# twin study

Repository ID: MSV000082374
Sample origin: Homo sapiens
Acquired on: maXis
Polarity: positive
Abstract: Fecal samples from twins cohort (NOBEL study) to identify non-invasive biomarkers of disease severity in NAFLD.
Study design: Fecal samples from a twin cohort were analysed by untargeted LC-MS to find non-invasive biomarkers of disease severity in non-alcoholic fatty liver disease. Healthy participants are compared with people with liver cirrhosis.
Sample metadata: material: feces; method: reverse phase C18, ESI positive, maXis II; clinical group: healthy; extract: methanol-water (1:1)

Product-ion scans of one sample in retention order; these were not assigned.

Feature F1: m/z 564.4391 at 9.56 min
(165.0901 999);(166.0926 90);(205.1223 48);(281.2935 49);(282.2772 130);(299.3063 90);(309.3224 43);(310.3089 129);(327.3358 80);(429.3719 65)

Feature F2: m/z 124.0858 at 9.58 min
(123.0902 54);(123.9634 76);(124.0361 69);(124.0661 98);(124.0867 999)

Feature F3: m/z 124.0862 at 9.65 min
(123.0883 164);(123.9452 30);(124.0346 71);(124.0865 999)

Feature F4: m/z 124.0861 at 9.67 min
(84.0444 38);(124.0860 999)

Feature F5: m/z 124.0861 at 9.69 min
(123.0964 94);(123.9558 41);(124.0369 115);(124.0859 999)

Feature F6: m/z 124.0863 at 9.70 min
(83.0612 82);(84.0427 34);(84.0564 34);(97.0098 65);(101.1093 26);(110.0276 31);(124.0846 999)

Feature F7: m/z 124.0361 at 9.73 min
(123.0887 164);(124.0379 127);(124.0597 68);(124.0863 999)

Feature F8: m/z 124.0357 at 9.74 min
(122.9700 97);(123.0860 184);(124.0359 269);(124.0852 999)

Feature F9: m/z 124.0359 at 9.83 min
(83.0611 228);(84.0446 143);(124.0365 999)

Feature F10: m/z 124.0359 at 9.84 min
(84.0434 220);(107.0570 161);(108.0122 143);(124.0361 999)

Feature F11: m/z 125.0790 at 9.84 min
(84.0560 101);(85.0859 48);(109.0507 79);(125.0804 999)

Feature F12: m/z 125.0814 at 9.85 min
(124.0363 347);(124.0860 999);(125.0421 51);(125.0758 496);(125.1063 109)
